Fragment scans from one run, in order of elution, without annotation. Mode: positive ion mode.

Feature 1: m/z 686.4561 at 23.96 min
| m/z | rel. int. |
|---|---|
| 255.2326 | 2 |
| 307.2633 | 4 |
| 621.4076 | 2 |
| 656.4451 | 2 |
| 683.9578 | 2 |
| 686.4557 | 100 |

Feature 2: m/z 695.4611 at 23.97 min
| m/z | rel. int. |
|---|---|
| 227.2006 | 4 |
| 228.2041 | 1 |
| 309.2788 | 3 |
| 310.2823 | 1 |
| 695.4618 | 100 |

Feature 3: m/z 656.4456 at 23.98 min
| m/z | rel. int. |
|---|---|
| 624.4210 | 2 |
| 624.9244 | 1 |
| 654.4291 | 1 |
| 654.9324 | 2 |
| 656.4460 | 100 |

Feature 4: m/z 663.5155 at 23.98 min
| m/z | rel. int. |
|---|---|
| 307.2607 | 4 |
| 663.5165 | 100 |

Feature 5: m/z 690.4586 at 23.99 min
| m/z | rel. int. |
|---|---|
| 227.2010 | 5 |
| 307.2636 | 3 |
| 308.2671 | 1 |
| 309.2791 | 4 |
| 310.2827 | 1 |
| 621.4123 | 1 |
| 656.4463 | 4 |
| 656.9456 | 2 |
| 657.4500 | 1 |
| 690.4590 | 100 |

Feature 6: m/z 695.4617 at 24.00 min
| m/z | rel. int. |
|---|---|
| 227.2002 | 4 |
| 228.2034 | 1 |
| 309.2785 | 2 |
| 310.2803 | 1 |
| 692.9661 | 1 |
| 695.4610 | 100 |

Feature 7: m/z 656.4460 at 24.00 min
| m/z | rel. int. |
|---|---|
| 309.2794 | 1 |
| 624.9183 | 1 |
| 654.4273 | 2 |
| 654.9307 | 2 |
| 656.4452 | 100 |

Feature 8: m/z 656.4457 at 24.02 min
| m/z | rel. int. |
|---|---|
| 654.4307 | 3 |
| 654.9323 | 4 |
| 656.4458 | 100 |

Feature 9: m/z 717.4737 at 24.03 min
| m/z | rel. int. |
|---|---|
| 227.2003 | 3 |
| 309.2783 | 1 |
| 717.4745 | 100 |

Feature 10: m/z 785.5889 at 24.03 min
| m/z | rel. int. |
|---|---|
| 309.2778 | 4 |
| 717.4736 | 8 |
| 785.5887 | 100 |

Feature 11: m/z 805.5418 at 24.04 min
| m/z | rel. int. |
|---|---|
| 803.5488 | 12 |
| 803.5844 | 5 |
| 803.6629 | 11 |
| 805.5422 | 100 |

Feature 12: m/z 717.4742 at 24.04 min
| m/z | rel. int. |
|---|---|
| 227.2003 | 4 |
| 228.2026 | 1 |
| 309.2791 | 2 |
| 715.4929 | 1 |
| 717.4739 | 100 |

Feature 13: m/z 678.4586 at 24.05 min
| m/z | rel. int. |
|---|---|
| 646.4327 | 3 |
| 646.9330 | 2 |
| 676.4413 | 4 |
| 676.9444 | 3 |
| 678.4590 | 100 |

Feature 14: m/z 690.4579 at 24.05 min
| m/z | rel. int. |
|---|---|
| 307.2614 | 2 |
| 309.2776 | 1 |
| 656.4453 | 2 |
| 656.9445 | 1 |
| 657.4504 | 1 |
| 690.4589 | 100 |

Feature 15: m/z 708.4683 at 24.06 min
| m/z | rel. int. |
|---|---|
| 70.0648 | 3 |
| 96.0808 | 4 |
| 255.2320 | 3 |
| 307.2631 | 7 |
| 308.2651 | 2 |
| 649.5505 | 7 |
| 650.5504 | 3 |
| 678.4601 | 4 |
| 705.9698 | 3 |
| 708.4691 | 100 |

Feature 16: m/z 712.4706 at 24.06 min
| m/z | rel. int. |
|---|---|
| 81.0698 | 1 |
| 227.1997 | 8 |
| 307.2634 | 2 |
| 309.2786 | 5 |
| 678.4594 | 7 |
| 678.9609 | 5 |
| 679.4630 | 3 |
| 709.9733 | 2 |
| 710.4772 | 1 |
| 712.4717 | 100 |

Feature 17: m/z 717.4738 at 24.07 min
| m/z | rel. int. |
|---|---|
| 227.2001 | 4 |
| 228.2045 | 1 |
| 309.2785 | 2 |
| 310.2826 | 1 |
| 714.9887 | 1 |
| 715.4901 | 1 |
| 717.4741 | 100 |

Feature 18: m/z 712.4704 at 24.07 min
| m/z | rel. int. |
|---|---|
| 227.2003 | 8 |
| 307.2630 | 3 |
| 309.2789 | 5 |
| 678.4584 | 6 |
| 678.9601 | 5 |
| 679.4609 | 2 |
| 679.9677 | 1 |
| 709.9767 | 2 |
| 710.4745 | 1 |
| 712.4716 | 100 |

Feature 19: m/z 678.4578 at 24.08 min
| m/z | rel. int. |
|---|---|
| 309.2796 | 1 |
| 646.4344 | 1 |
| 646.9340 | 1 |
| 676.4404 | 4 |
| 676.9437 | 3 |
| 678.4584 | 100 |

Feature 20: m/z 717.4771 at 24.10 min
| m/z | rel. int. |
|---|---|
| 227.2008 | 5 |
| 228.2042 | 1 |
| 309.2788 | 4 |
| 310.2811 | 1 |
| 717.4755 | 100 |

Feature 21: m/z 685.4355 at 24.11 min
| m/z | rel. int. |
|---|---|
| 685.4343 | 100 |

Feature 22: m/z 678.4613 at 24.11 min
| m/z | rel. int. |
|---|---|
| 309.2773 | 1 |
| 327.0779 | 2 |
| 383.1418 | 1 |
| 607.3881 | 1 |
| 646.4333 | 1 |
| 663.4499 | 2 |
| 676.4423 | 3 |
| 676.9432 | 3 |
| 678.4588 | 100 |

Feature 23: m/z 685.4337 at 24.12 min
| m/z | rel. int. |
|---|---|
| 685.4341 | 100 |

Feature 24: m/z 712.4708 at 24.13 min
| m/z | rel. int. |
|---|---|
| 227.2004 | 5 |
| 307.2634 | 3 |
| 308.2664 | 1 |
| 309.2786 | 3 |
| 678.4576 | 2 |
| 678.9585 | 2 |
| 679.4595 | 1 |
| 712.4713 | 100 |

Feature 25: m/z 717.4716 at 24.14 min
| m/z | rel. int. |
|---|---|
| 227.2003 | 4 |
| 228.2037 | 1 |
| 309.2783 | 2 |
| 645.4007 | 1 |
| 717.4745 | 100 |

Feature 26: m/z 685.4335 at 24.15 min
| m/z | rel. int. |
|---|---|
| 685.4335 | 100 |

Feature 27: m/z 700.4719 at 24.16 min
| m/z | rel. int. |
|---|---|
| 668.4436 | 2 |
| 668.9432 | 1 |
| 698.4533 | 6 |
| 698.9559 | 7 |
| 700.4722 | 100 |

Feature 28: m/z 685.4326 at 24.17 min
| m/z | rel. int. |
|---|---|
| 685.4337 | 100 |

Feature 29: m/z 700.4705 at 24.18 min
| m/z | rel. int. |
|---|---|
| 309.2778 | 1 |
| 668.4452 | 1 |
| 668.9468 | 1 |
| 698.4537 | 4 |
| 698.9575 | 4 |
| 700.4708 | 100 |

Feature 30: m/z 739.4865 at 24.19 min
| m/z | rel. int. |
|---|---|
| 227.2002 | 4 |
| 307.2620 | 1 |
| 309.2778 | 2 |
| 737.0043 | 1 |
| 737.5073 | 1 |
| 739.4868 | 100 |

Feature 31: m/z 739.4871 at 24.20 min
| m/z | rel. int. |
|---|---|
| 227.2006 | 4 |
| 228.2038 | 1 |
| 309.2786 | 2 |
| 739.4880 | 100 |

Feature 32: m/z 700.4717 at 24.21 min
| m/z | rel. int. |
|---|---|
| 226.9512 | 1 |
| 309.2792 | 2 |
| 362.9271 | 1 |
| 698.4536 | 4 |
| 698.9578 | 3 |
| 700.4711 | 100 |

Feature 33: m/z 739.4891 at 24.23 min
| m/z | rel. int. |
|---|---|
| 227.2007 | 6 |
| 228.2046 | 1 |
| 307.2643 | 1 |
| 309.2788 | 3 |
| 310.2816 | 1 |
| 737.0008 | 1 |
| 737.5066 | 1 |
| 739.4880 | 100 |

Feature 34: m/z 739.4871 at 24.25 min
| m/z | rel. int. |
|---|---|
| 227.2005 | 4 |
| 228.2041 | 1 |
| 265.9627 | 1 |
| 309.2791 | 2 |
| 310.2818 | 1 |
| 667.4097 | 1 |
| 667.9171 | 1 |
| 737.0020 | 1 |
| 737.5093 | 1 |
| 739.4879 | 100 |

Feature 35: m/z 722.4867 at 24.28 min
| m/z | rel. int. |
|---|---|
| 70.0647 | 1 |
| 110.0966 | 1 |
| 309.2782 | 2 |
| 663.5656 | 3 |
| 664.5670 | 1 |
| 685.4357 | 1 |
| 690.4597 | 1 |
| 720.4662 | 5 |
| 720.9682 | 4 |
| 722.4847 | 100 |

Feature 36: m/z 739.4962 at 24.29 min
| m/z | rel. int. |
|---|---|
| 227.1996 | 3 |
| 309.2785 | 3 |
| 739.4873 | 100 |

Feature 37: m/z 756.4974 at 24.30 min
| m/z | rel. int. |
|---|---|
| 621.4123 | 4 |
| 697.5475 | 3 |
| 722.4844 | 17 |
| 722.9846 | 17 |
| 723.4866 | 8 |
| 753.9993 | 5 |
| 756.4973 | 100 |

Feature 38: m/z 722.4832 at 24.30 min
| m/z | rel. int. |
|---|---|
| 112.1120 | 1 |
| 309.2791 | 1 |
| 663.5670 | 2 |
| 664.5687 | 1 |
| 690.9594 | 1 |
| 720.4677 | 3 |
| 720.9681 | 3 |
| 722.4846 | 100 |

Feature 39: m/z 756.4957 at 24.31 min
| m/z | rel. int. |
|---|---|
| 227.1995 | 2 |
| 307.2635 | 4 |
| 697.5470 | 2 |
| 722.4848 | 11 |
| 722.9860 | 9 |
| 723.4874 | 5 |
| 723.9901 | 2 |
| 754.0002 | 3 |
| 754.5037 | 2 |
| 756.4982 | 100 |

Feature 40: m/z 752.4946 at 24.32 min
| m/z | rel. int. |
|---|---|
| 307.2625 | 21 |
| 722.4835 | 13 |
| 752.4942 | 100 |

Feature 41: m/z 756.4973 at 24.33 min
| m/z | rel. int. |
|---|---|
| 227.2003 | 2 |
| 307.2640 | 4 |
| 308.2670 | 2 |
| 621.4112 | 1 |
| 722.4857 | 6 |
| 722.9855 | 4 |
| 723.4883 | 2 |
| 754.0029 | 2 |
| 754.5004 | 2 |
| 756.4979 | 100 |

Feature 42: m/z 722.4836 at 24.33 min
| m/z | rel. int. |
|---|---|
| 110.0968 | 1 |
| 309.2772 | 1 |
| 663.5679 | 3 |
| 664.5677 | 2 |
| 720.4669 | 2 |
| 720.9705 | 3 |
| 722.4845 | 100 |

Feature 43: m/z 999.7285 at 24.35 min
| m/z | rel. int. |
|---|---|
| 999.7306 | 100 |

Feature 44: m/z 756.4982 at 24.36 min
| m/z | rel. int. |
|---|---|
| 227.1999 | 2 |
| 307.2624 | 5 |
| 308.2664 | 1 |
| 309.2787 | 1 |
| 722.4839 | 2 |
| 722.9887 | 1 |
| 754.0052 | 2 |
| 756.4977 | 100 |

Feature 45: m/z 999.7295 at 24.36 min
| m/z | rel. int. |
|---|---|
| 717.4754 | 1 |
| 999.7287 | 100 |

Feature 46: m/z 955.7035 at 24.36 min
| m/z | rel. int. |
|---|---|
| 955.7036 | 100 |

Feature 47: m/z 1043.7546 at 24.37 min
| m/z | rel. int. |
|---|---|
| 761.5001 | 3 |
| 815.5480 | 2 |
| 1043.7552 | 100 |

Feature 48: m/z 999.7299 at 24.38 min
| m/z | rel. int. |
|---|---|
| 717.4718 | 1 |
| 789.4951 | 1 |
| 999.7296 | 100 |

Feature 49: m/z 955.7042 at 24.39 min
| m/z | rel. int. |
|---|---|
| 673.4474 | 1 |
| 955.7043 | 100 |

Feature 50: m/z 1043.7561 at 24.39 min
| m/z | rel. int. |
|---|---|
| 761.4993 | 2 |
| 762.5016 | 1 |
| 815.5482 | 1 |
| 833.5226 | 1 |
| 1043.7554 | 100 |

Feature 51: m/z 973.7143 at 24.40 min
| m/z | rel. int. |
|---|---|
| 971.6771 | 18 |
| 973.7140 | 100 |

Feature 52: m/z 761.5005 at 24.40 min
| m/z | rel. int. |
|---|---|
| 227.2008 | 4 |
| 309.2788 | 3 |
| 761.5002 | 100 |

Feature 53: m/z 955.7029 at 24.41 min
| m/z | rel. int. |
|---|---|
| 955.7028 | 100 |

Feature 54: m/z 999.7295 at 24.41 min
| m/z | rel. int. |
|---|---|
| 717.4749 | 1 |
| 999.7296 | 100 |

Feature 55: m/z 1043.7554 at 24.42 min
| m/z | rel. int. |
|---|---|
| 761.5013 | 3 |
| 762.5051 | 1 |
| 815.5457 | 2 |
| 816.5497 | 1 |
| 833.5197 | 1 |
| 1043.7556 | 100 |

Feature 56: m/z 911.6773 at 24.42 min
| m/z | rel. int. |
|---|---|
| 629.4217 | 1 |
| 841.5367 | 1 |
| 842.5425 | 1 |
| 911.6767 | 100 |

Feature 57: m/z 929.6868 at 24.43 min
| m/z | rel. int. |
|---|---|
| 927.6500 | 12 |
| 929.6874 | 100 |

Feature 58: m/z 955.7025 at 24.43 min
| m/z | rel. int. |
|---|---|
| 673.4451 | 1 |
| 727.4950 | 1 |
| 955.7020 | 100 |

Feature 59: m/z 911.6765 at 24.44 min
| m/z | rel. int. |
|---|---|
| 629.4207 | 1 |
| 841.5398 | 1 |
| 911.6761 | 100 |

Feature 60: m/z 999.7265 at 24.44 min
| m/z | rel. int. |
|---|---|
| 717.4734 | 1 |
| 771.5170 | 1 |
| 997.6911 | 1 |
| 999.7288 | 100 |

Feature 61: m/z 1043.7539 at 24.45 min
| m/z | rel. int. |
|---|---|
| 761.5001 | 3 |
| 762.5000 | 1 |
| 815.5453 | 1 |
| 1041.7139 | 1 |
| 1043.7561 | 100 |

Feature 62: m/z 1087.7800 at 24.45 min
| m/z | rel. int. |
|---|---|
| 805.5284 | 4 |
| 859.5724 | 3 |
| 1085.7489 | 2 |
| 1087.7809 | 100 |

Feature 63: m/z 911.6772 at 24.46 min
| m/z | rel. int. |
|---|---|
| 911.6765 | 100 |

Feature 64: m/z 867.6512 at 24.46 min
| m/z | rel. int. |
|---|---|
| 867.6508 | 100 |

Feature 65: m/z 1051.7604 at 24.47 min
| m/z | rel. int. |
|---|---|
| 769.5055 | 2 |
| 770.5063 | 1 |
| 771.5203 | 1 |
| 1051.7611 | 100 |

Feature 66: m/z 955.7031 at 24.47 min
| m/z | rel. int. |
|---|---|
| 309.2795 | 1 |
| 673.4451 | 1 |
| 727.4932 | 1 |
| 955.7036 | 100 |

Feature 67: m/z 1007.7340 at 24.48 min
| m/z | rel. int. |
|---|---|
| 1007.7339 | 100 |

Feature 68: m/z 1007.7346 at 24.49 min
| m/z | rel. int. |
|---|---|
| 727.4953 | 1 |
| 1007.7331 | 100 |

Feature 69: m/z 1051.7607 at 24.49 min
| m/z | rel. int. |
|---|---|
| 769.5058 | 2 |
| 770.5084 | 1 |
| 771.5187 | 1 |
| 772.5244 | 1 |
| 841.5271 | 1 |
| 843.5386 | 1 |
| 1051.7603 | 100 |

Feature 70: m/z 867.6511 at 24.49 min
| m/z | rel. int. |
|---|---|
| 867.6506 | 100 |

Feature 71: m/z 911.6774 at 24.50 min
| m/z | rel. int. |
|---|---|
| 841.5372 | 1 |
| 911.6768 | 100 |

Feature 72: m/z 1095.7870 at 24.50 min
| m/z | rel. int. |
|---|---|
| 813.5292 | 2 |
| 815.5435 | 2 |
| 816.5486 | 1 |
| 1095.7852 | 100 |

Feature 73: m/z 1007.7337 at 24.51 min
| m/z | rel. int. |
|---|---|
| 725.4771 | 1 |
| 727.4915 | 1 |
| 797.4990 | 1 |
| 1007.7343 | 100 |

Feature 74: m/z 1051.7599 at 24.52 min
| m/z | rel. int. |
|---|---|
| 769.5046 | 1 |
| 770.5098 | 1 |
| 771.5219 | 2 |
| 772.5239 | 1 |
| 1051.7609 | 100 |

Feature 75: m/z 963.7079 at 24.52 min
| m/z | rel. int. |
|---|---|
| 683.4695 | 1 |
| 963.7086 | 100 |

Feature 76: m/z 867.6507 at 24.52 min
| m/z | rel. int. |
|---|---|
| 867.6506 | 100 |

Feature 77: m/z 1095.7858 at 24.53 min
| m/z | rel. int. |
|---|---|
| 813.5312 | 3 |
| 814.5353 | 1 |
| 815.5428 | 2 |
| 816.5513 | 1 |
| 1095.7855 | 100 |

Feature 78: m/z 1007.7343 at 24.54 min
| m/z | rel. int. |
|---|---|
| 725.4804 | 1 |
| 727.4946 | 1 |
| 1007.7332 | 100 |

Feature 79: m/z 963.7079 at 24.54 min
| m/z | rel. int. |
|---|---|
| 963.7086 | 100 |

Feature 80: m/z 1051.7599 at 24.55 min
| m/z | rel. int. |
|---|---|
| 769.5057 | 1 |
| 770.5084 | 1 |
| 771.5182 | 2 |
| 772.5247 | 1 |
| 1051.7604 | 100 |

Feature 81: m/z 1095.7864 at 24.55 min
| m/z | rel. int. |
|---|---|
| 533.2900 | 1 |
| 813.5313 | 3 |
| 814.5339 | 1 |
| 815.5468 | 3 |
| 816.5497 | 1 |
| 1095.7864 | 100 |

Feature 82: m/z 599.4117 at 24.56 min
| m/z | rel. int. |
|---|---|
| 599.4122 | 100 |

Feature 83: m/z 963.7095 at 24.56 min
| m/z | rel. int. |
|---|---|
| 963.7081 | 100 |

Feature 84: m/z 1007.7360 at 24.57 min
| m/z | rel. int. |
|---|---|
| 725.4791 | 1 |
| 727.4923 | 1 |
| 797.4990 | 1 |
| 1007.7342 | 100 |

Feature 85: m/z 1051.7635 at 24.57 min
| m/z | rel. int. |
|---|---|
| 769.5052 | 1 |
| 770.5117 | 1 |
| 771.5195 | 1 |
| 1051.7590 | 100 |

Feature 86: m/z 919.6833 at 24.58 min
| m/z | rel. int. |
|---|---|
| 919.6815 | 100 |

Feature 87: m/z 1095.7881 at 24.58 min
| m/z | rel. int. |
|---|---|
| 813.5309 | 3 |
| 815.5448 | 3 |
| 816.5494 | 2 |
| 1095.7855 | 100 |

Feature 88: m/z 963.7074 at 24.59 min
| m/z | rel. int. |
|---|---|
| 683.4674 | 1 |
| 963.7076 | 100 |

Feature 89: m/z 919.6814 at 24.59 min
| m/z | rel. int. |
|---|---|
| 919.6830 | 100 |

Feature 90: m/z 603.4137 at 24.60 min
| m/z | rel. int. |
|---|---|
| 603.4134 | 100 |

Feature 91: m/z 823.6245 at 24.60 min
| m/z | rel. int. |
|---|---|
| 823.6254 | 100 |

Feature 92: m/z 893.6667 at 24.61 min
| m/z | rel. int. |
|---|---|
| 893.6671 | 100 |

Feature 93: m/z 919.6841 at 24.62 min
| m/z | rel. int. |
|---|---|
| 919.6832 | 100 |

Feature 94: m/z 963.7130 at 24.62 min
| m/z | rel. int. |
|---|---|
| 963.7090 | 100 |

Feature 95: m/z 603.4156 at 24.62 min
| m/z | rel. int. |
|---|---|
| 603.4142 | 100 |

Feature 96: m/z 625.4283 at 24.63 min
| m/z | rel. int. |
|---|---|
| 622.9302 | 2 |
| 623.4311 | 1 |
| 625.4282 | 100 |

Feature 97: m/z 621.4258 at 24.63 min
| m/z | rel. int. |
|---|---|
| 619.4378 | 2 |
| 621.4251 | 100 |

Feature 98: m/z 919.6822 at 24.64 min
| m/z | rel. int. |
|---|---|
| 919.6827 | 100 |

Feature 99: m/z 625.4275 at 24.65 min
| m/z | rel. int. |
|---|---|
| 622.9274 | 1 |
| 623.4285 | 1 |
| 625.4274 | 100 |

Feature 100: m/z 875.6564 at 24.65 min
| m/z | rel. int. |
|---|---|
| 875.6565 | 100 |

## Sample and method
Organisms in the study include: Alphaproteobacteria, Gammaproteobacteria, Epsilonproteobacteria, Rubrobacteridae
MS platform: maXis
Extract: acetone extract of biomass
Material: bacterial cells
Method: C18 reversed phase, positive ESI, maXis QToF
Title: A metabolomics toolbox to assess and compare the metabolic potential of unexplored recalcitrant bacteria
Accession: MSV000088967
